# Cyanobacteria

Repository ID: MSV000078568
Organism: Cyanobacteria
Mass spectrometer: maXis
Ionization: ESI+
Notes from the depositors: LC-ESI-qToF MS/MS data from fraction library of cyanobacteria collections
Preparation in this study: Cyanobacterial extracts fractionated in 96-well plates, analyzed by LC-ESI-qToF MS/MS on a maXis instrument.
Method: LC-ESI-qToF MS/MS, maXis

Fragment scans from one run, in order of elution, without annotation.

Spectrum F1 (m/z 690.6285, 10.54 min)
50-100% | 226.9484,434.2415
20-50% | 156.0586,174.0271,182.0310,219.1383,229.1829,279.1916,284.2297,335.2826,377.3103,420.8879,423.2013,472.8928,498.9016,505.8565,529.4774,536.8006,566.9470,624.7668,654.4583,655.4614,669.1912,685.6367,686.9341,687.3954,687.4391,688.4263

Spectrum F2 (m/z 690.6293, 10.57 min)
50-100% | 158.9607,226.9496,420.8860,686.4443,687.4911,688.5864
20-50% | 161.1349,200.9490,226.9792,243.1706,276.1826,282.8155,338.9280,379.0975,422.9674,434.2437,474.9670,486.7825,487.8630,498.8987,522.6111,540.8690,545.3994,553.9643,622.4207,630.3735,634.8856,642.6219

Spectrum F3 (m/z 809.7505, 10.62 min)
50-100% | 721.4496
20-50% | 226.9505,301.0921,373.1120,497.3087,569.3278,583.3449,611.3850,722.4531,791.5286,792.5414
5-20% | 146.1151,158.9623,227.0525,343.1333,377.2721,415.1483,429.1742,438.5040,465.1995,498.3120,597.3626,639.3970,640.4154,669.4248,694.4645,723.4584,807.5293

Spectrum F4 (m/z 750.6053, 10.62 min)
50-100% | 709.3810,710.3848,711.3812
5-20% | 694.3517,712.3817,713.3876,747.8500
0-5% | 149.1401,161.1403,175.1499,227.9468,263.1148,311.9350,313.2699,335.1773,352.8009,371.3208,416.7632,494.5711,588.4627,598.3845,619.3474,693.3525,695.3520,704.4128,713.4380,713.5168,746.8545

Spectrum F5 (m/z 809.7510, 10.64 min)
50-100% | 497.3083,721.4514
20-50% | 301.0871,373.1127,377.2645,385.1823,569.3276,639.4099,673.4006,680.4418,722.4537,723.4479,791.5258
5-20% | 146.1149,371.1640,387.1265,419.3120,429.1759,498.3091,553.3062,570.3291,588.3109,611.3707,640.4150,672.4188,792.5308,793.5364,807.5245

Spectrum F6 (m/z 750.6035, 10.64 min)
50-100% | 709.3791
20-50% | 710.3843,711.3812
5-20% | 494.5602,693.3495,712.3842
0-5% | 157.1043,226.9525,277.1725,351.2587,362.9320,444.8671,446.8922,522.5942,653.3193,655.3199,657.3080,663.1978,664.2897,694.3589,695.3577,697.3516,708.5848,709.8036,713.3918,714.3896,746.8424,747.5222

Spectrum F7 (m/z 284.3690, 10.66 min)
50-100% | 99.1201,108.9129,133.0991,139.1132,145.1260,145.9566,214.0427,216.9314,217.1072,218.9111,225.2654,238.2590,239.1752,243.8802,245.8712,260.9561,261.8968,264.1931,264.8954,265.2517,266.2818,267.2842,268.2982,282.2749

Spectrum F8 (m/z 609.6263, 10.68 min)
50-100% | 138.9326,200.9476,226.9481,341.3718,472.2906,606.4131
20-50% | 87.9318,135.8981,147.9973,158.9722,200.0670,200.8614,214.1504,219.1378,252.8779,270.3017,272.1958,283.3107,320.8615,336.9174,362.9666,404.9044,406.8453,478.2202,521.5898,600.4287,606.5779,607.3440

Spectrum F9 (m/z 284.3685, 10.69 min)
50-100% | 98.9598,115.9632,151.1340,174.0084,198.1075,220.0136,221.8769,241.2661,243.9687,259.2041,260.0152,267.2876,268.3035,282.1432

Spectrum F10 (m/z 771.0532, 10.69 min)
50-100% | 226.9514
20-50% | 158.9656,362.9288,430.9168,498.8986
5-20% | 112.0479,162.0125,200.9461,221.0892,235.1344,241.1518,243.1675,249.1487,270.9172,365.2790,407.7732,417.0627,431.9094,469.3119,507.1544,566.8802,585.4677,701.3939,701.5464,736.9388,737.6953,768.5460,768.6708

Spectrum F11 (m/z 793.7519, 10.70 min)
50-100% | 226.9510,494.5668,497.3125
20-50% | 134.9974,176.0802,178.9858,239.2359,320.8593,321.8717,362.9288,363.9340,388.8493,404.9134,447.9002,498.3064,520.1777,528.4149,538.3131,541.3734,552.3076,611.3950,619.4160,660.7908,692.7571,747.5021,757.0378,790.7062,791.5209

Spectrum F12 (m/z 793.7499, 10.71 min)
50-100% | 226.9513,497.3096,537.3044
20-50% | 121.0598,158.9602,223.0969,252.8738,253.8822,306.8972,307.2258,335.2532,339.2251,388.8543,499.3169,524.8151,525.8298,566.8802,583.4046,641.3872,660.8323,663.5050,695.3526,710.3751,752.3813,760.7000,789.5268,790.5341,791.5221

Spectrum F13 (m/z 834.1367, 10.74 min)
50-100% | 226.9517,494.5661
20-50% | 495.5686,702.8597
5-20% | 104.9933,114.9927,173.0834,227.9526,294.9391,295.9822,362.9229,373.1855,413.2525,430.9135,457.2784,496.5873,500.3582,558.6675,566.8929,574.5049,591.3423,621.4044,634.8715,635.8466,698.8887,704.8717,766.3801,831.7287

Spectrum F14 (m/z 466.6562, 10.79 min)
50-100% | 111.0436,226.9466,265.9612,344.1279,352.8006,425.1191,463.7643,464.3074,464.5039,464.7718
20-50% | 106.9473,128.9520,133.0810,158.9703,160.9685,179.1059,184.8877,279.3199,293.1069,329.1247,343.7921,396.9935,398.9623,400.8068,425.9975,430.9193,438.2569,442.1602

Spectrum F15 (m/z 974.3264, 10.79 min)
50-100% | 494.5649,495.5655
20-50% | 226.9516,438.5014
5-20% | 97.0787,264.1290,294.9333,301.1703,325.2414,362.9248,383.1261,422.8862,430.9184,435.3418,442.8802,447.9066,494.3605,496.5686,498.9082,566.8827,589.1622,634.8613,702.8563,770.8552,838.8522,839.8567,970.6310,971.6456

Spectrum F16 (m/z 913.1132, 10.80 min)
50-100% | 494.5656
20-50% | 226.9541,495.5687
5-20% | 290.9037,299.1674,398.8232,400.7966,438.5014,439.5054,441.3029,442.1979,442.8676,446.4550,522.5945,575.2539,605.4721,641.3675,687.5630,689.6196,702.5651,712.0531,800.6980,851.5682,900.9686,905.9146,909.6456,910.6510,911.6046

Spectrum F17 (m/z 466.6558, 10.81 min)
50-100% | 158.9676,226.9515,265.9633,292.8307,430.9138,463.2112,463.3054,463.7776,464.5269
20-50% | 179.9802,202.1609,242.2439,242.2810,247.2054,253.1376,313.0810,326.9261,363.9114,378.1761,399.7850,401.8086,402.3124,427.2382,432.7463,444.1451,448.3568,464.2738,464.7756

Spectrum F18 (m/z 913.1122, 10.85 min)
50-100% | 494.5653,495.5717
20-50% | 226.9522,438.5015,522.5860
5-20% | 155.1054,180.0630,200.9494,217.0928,227.9464,295.8005,322.2374,345.1804,401.2968,404.9096,420.8832,438.4591,480.5689,481.5334,492.4932,494.6592,523.6127,559.2314,566.9464,843.9890,866.4556,909.6425,910.7291

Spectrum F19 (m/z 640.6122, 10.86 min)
50-100% | 226.9492,626.4141,637.4230,637.4701,638.7097
20-50% | 99.0570,158.9603,229.9547,235.0822,243.9349,252.8752,266.2838,292.1981,292.9162,317.1786,326.8977,336.9935,358.3761,362.9342,370.8183,430.9093,459.3272,476.9993,501.5116,506.3579,612.5872,629.9249,638.4592

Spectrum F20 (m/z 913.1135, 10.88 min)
50-100% | 494.5647
20-50% | 495.5686
5-20% | 158.9647,200.0477,226.9489,284.1324,301.1682,305.7073,306.9156,325.2737,373.1823,377.3297,386.4007,438.5016,446.8881,496.5716,522.5927,523.5989,612.5182,634.8602,640.4709,775.5455,786.6562,799.7242,843.6089,909.6468,910.6483,911.5820

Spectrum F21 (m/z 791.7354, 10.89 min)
50-100% | 226.9520,320.8596,497.3107
20-50% | 136.0051,184.0742,184.8865,195.1086,200.9521,243.9393,277.2156,305.1301,373.2438,401.2708,418.8858,422.8944,441.2965,447.9487,498.3060,524.8325,535.2863,592.8165,629.4606,638.3326,659.4179,660.4133,720.6645,788.5917,789.5560

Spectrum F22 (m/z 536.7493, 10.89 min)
50-100% | 284.2944
20-50% | 113.0656,128.9565,129.9821,184.8850,240.2786,242.2906,258.2860,270.3122,282.2774,284.3505,285.3044,294.9493,301.1703,336.9298,353.3577,424.4589,441.2960,453.7814,465.7933,471.7945,489.8126,492.5401,495.3193,504.8055,508.5587,522.6639,533.5096

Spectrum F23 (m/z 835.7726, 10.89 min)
50-100% | 226.9503
20-50% | 566.8900,702.8622
5-20% | 158.9625,185.0555,270.3153,275.1655,294.9427,311.2428,367.0920,430.9113,457.3422,494.5695,495.5741,498.9063,522.5969,541.4761,556.9194,567.8992,593.0710,599.3238,634.8738,728.8279,749.4885,770.8473,771.5065,789.5142,833.5358

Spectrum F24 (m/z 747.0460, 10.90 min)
50-100% | 709.3807
20-50% | 710.3889
5-20% | 184.8417,200.9494,213.1097,252.8862,263.1307,268.8583,336.9278,371.1533,378.9392,381.1930,403.2022,460.8466,472.9011,479.5362,494.5681,521.2320,522.6150,608.9019,662.5627,693.3283,695.5210,711.3854,743.4578,743.7670,744.4849,745.4941

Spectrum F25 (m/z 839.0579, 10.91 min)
50-100% | 226.9510
20-50% | 430.9168,566.8914,702.8607,835.5512
5-20% | 158.9627,169.0938,201.0311,226.8365,243.9505,244.0997,313.1061,362.9235,372.1683,391.2777,404.9292,493.2505,497.2989,499.3085,537.9262,569.0764,634.8784,654.4414,703.1138,763.5406,789.5007,791.5227,836.5534

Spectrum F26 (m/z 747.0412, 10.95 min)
50-100% | 709.3779
20-50% | 226.9543,710.3781,711.3839,745.5084
5-20% | 107.0851,242.9227,261.1075,269.8737,308.8497,346.0683,365.2147,388.8567,444.8627,473.7323,493.3813,494.5689,508.5823,569.4271,615.3807,616.3946,617.5016,629.1807,653.3546,694.3568,744.4944,744.6676,744.8324

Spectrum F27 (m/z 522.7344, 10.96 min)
50-100% | 270.3146,520.5774
20-50% | 184.8872,271.3192,464.5191,520.5419

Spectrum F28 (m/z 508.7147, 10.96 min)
50-100% | 226.9505,488.5211,506.5434
20-50% | 158.9647,214.0899,221.1874,230.1118,252.8786,256.2995,257.2990,268.3041,269.2958,284.3249,285.3413,298.8649,306.8880,362.1871,368.0726,393.8759,430.3002,439.1523,468.1628,489.8085,493.5544,500.9596,506.3314,506.3910,506.4318

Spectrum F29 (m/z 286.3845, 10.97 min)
50-100% | 284.2935
5-20% | 61.0144,94.0986,122.0560,175.1441,185.0719,192.1849,284.2400

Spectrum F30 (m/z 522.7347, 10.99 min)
50-100% | 270.3155
5-20% | 184.8888,252.8780,268.3000,320.8620,480.5185,520.3344,520.5850

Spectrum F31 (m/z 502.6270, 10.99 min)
50-100% | 226.9466,500.3703,500.5203
20-50% | 154.9696,158.9663,163.9716,184.8913,219.1799,227.9588,230.9277,232.9773,252.8779,259.0257,317.1863,321.8669,362.9339,388.8560,390.8495,430.1575,437.2401,456.9346,486.4066,499.3048

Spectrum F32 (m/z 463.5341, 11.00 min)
50-100% | 226.9492,259.9231
20-50% | 146.1183,155.0761,158.9634,158.9907,264.1327,270.3224,330.0103,330.1947,337.8567,399.9896,430.9118,460.2722,461.2537,461.3644,461.4784,463.5323

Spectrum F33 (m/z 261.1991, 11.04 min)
50-100% | 259.2825
20-50% | 100.0495,135.0368,187.0746,188.9762,191.9805,219.0963,220.0993,223.1265,243.1707,249.1237,258.9961,259.0284,259.1093,259.1325

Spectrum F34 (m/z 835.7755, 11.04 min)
50-100% | 226.9512
20-50% | 362.9253,430.9172,566.8828,702.8690
5-20% | 158.9651,177.1592,184.8902,227.0490,228.9568,236.2824,243.0808,284.9007,294.9356,355.2787,391.3564,394.9106,430.9701,456.8397,494.5670,525.3401,634.9532,766.5170,770.8430,778.5176,817.5463,833.5817,833.7432

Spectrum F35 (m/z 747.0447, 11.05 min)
50-100% | 709.3845
20-50% | 710.3866,711.3751
5-20% | 226.9490,231.1358,291.2185,294.9388,327.2644,362.9286,364.9294,405.8471,413.1469,425.2623,425.3198,430.9173,456.8397,473.9227,494.5564,495.4561,495.5767,507.1551,547.0970,566.8990,659.5591,681.4606,744.4962,744.6329,744.8245

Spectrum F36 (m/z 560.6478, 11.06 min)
50-100% | 558.5583
20-50% | 557.4946
5-20% | 105.0727,148.1137,158.9650,226.9442,263.2725,296.3347,337.1759,353.7839,354.9676,357.1452,361.2405,412.1931,425.8740,427.2054,430.9024,476.1475,481.5160,483.5174,522.3951,530.5947,557.4249

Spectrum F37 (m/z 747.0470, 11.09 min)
50-100% | 709.3787
20-50% | 226.9476,710.3854,711.3798
5-20% | 127.0676,143.0935,158.9802,200.9473,226.9891,227.9541,262.9627,294.9320,388.8566,400.2388,404.9538,415.2203,422.3582,430.9300,472.8942,494.5641,495.5620,524.8264,535.3444,593.2886,597.2646,616.3846,700.1090,745.4869

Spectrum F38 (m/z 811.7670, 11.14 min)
50-100% | 301.0864,373.1107,385.1803,497.3105,569.3251
20-50% | 100.8831,181.0414,185.0389,200.9517,377.2657,386.1855,419.3453,430.9101,488.2760,498.3084,513.2592,540.3320,556.3315,570.3251,583.3484,584.3427,599.3713,606.7691,639.4182,682.4160,793.5538,794.5375,809.5560

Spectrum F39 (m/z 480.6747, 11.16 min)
50-100% | 226.9487,228.2294,270.3079,478.2238,478.2701
20-50% | 102.0997,158.9648,210.8956,228.2675,239.0118,284.2961,309.2966,313.2036,330.3847,370.3268,376.1158,384.4580,413.4494,447.7872,463.2445,465.4440,477.2715

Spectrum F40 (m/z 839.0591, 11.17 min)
50-100% | 226.9500
20-50% | 158.9629,430.9082,566.8930,702.8644
5-20% | 156.1575,189.0935,227.9596,284.9135,362.9221,375.2480,406.9051,428.3937,438.5027,443.3478,493.2165,497.5668,498.9003,504.4239,531.1023,568.8940,579.8617,601.2718,634.8616,643.5189,835.4601,836.5726,837.5458

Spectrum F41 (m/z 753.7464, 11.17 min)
50-100% | 709.3776,711.3785
20-50% | 158.9621,226.9482,362.9241,495.5669,528.9585,693.3493,710.3956,712.3821,713.4013,751.6319
5-20% | 121.1033,123.1151,263.1234,313.2705,420.8292,438.1805,456.3370,461.3749,471.4300,479.1077,498.9026,504.7054,525.2674,615.0007,713.4586,750.6476

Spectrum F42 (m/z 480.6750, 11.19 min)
50-100% | 256.2610,441.2903,478.2646
20-50% | 208.8146,228.2265,243.2771,252.9853,254.2904,255.2849,257.2151,257.2652,258.2756,270.2557,277.9308,285.2966,299.3180,313.8273,327.3538,335.2415,339.2206,343.1200,344.9358,369.7949,379.7946,430.8891,456.4519,477.2326,478.4678

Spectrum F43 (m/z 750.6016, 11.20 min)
50-100% | 709.3798
20-50% | 158.9596,226.9506,494.5703,693.3652,710.3838,711.3799,747.8458
5-20% | 202.9931,205.0479,270.3178,322.3403,362.9196,393.1443,448.8954,451.2128,508.6110,551.2786,593.2535,607.5579,683.5281,712.3774,713.3864,746.8453,747.5298,747.5790,748.8603,748.9398

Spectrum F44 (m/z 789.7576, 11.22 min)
50-100% | 123.0889,158.9745,171.1099,244.9457,249.1709,289.2530,320.8744,359.1295,362.9269,380.0785,385.1810,395.1874,429.3507,430.9142,431.2906,446.9213,450.2295,469.3419,497.2293,502.4339,508.5672,527.5375,556.7733,559.4574,584.8423,621.5378,651.8525,786.0668

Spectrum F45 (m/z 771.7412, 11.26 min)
50-100% | 226.9514,430.9149,566.8876
20-50% | 362.9250,498.8993,769.5382
5-20% | 158.9624,227.9519,232.8962,235.1273,263.1235,296.9372,313.2745,321.1839,431.9083,467.3718,494.5692,500.9043,522.5998,547.8642,567.8778,622.3354,634.8749,678.4344,702.8638,703.6104,768.5024,768.7505

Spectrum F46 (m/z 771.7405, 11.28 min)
50-100% | 226.9493,362.9257,430.9120,498.9027
20-50% | 158.9661,566.8912,634.8790
5-20% | 184.0739,184.8928,298.0083,306.8907,467.3655,469.9249,498.3254,499.8988,522.5963,568.8759,608.8688,634.9828,635.8726,644.9037,647.3618,700.5665,702.8663,714.6187,768.5216,768.5822,769.4766

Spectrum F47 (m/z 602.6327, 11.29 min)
50-100% | 226.9502,430.9173
20-50% | 158.9624,164.9151,232.9633,237.1057,255.1549,265.9652,270.9794,275.2013,337.1573,362.9288,371.2853,401.9380,456.8267,468.7861,468.9714,482.5334,488.7775,490.8516,559.5656,561.2515,571.3559,575.5823,597.7213,598.8942,599.8928,600.3395

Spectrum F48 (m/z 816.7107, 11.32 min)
50-100% | 747.4995
20-50% | 748.5035
5-20% | 226.9510,430.9058,469.2749,495.5651,519.2910,559.2966,749.5063,750.4929,769.4677,814.5732,814.6441,815.0739
0-5% | 200.9460,211.2037,218.9140,362.9301,471.2733,524.8210,657.5259,747.5921,750.5474,770.4961,771.5482,795.7040,812.5529,813.6375

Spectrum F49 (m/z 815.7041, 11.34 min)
50-100% | 747.5015
20-50% | 469.2782,748.5039
5-20% | 226.0665,226.9553,283.9341,299.0743,301.2112,470.2735,471.2923,499.3296,519.2927,520.2920,723.9679,749.5047,750.5126,769.4806,811.5657
0-5% | 203.0472,243.0868,285.2372,341.0595,447.3037,509.2714,526.3448,725.5106,733.5504,751.5123

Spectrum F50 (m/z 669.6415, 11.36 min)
50-100% | 158.9602,226.9512,362.9235,430.9150
20-50% | 294.9385,498.9002,584.8798,602.4833,605.4634,634.8788,666.9824,667.4825,667.6533
5-20% | 117.0929,123.9423,130.1565,228.9625,265.9650,301.2144,538.4441,566.8865,601.1990,604.4771,665.9302,666.6235,666.7828,667.1689,668.1058

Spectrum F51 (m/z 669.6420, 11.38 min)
50-100% | 226.9497,362.9262,430.9134,667.4797
20-50% | 146.1160,158.9641,214.1561,294.9300,311.2905,494.5637,530.8433,558.5579,604.8588,634.8804,640.9476,666.5216,666.6230,667.3992,669.6455
5-20% | 75.8993,283.2650,357.9459,381.2346,498.8970,526.8330,533.4116,661.3937,663.8522
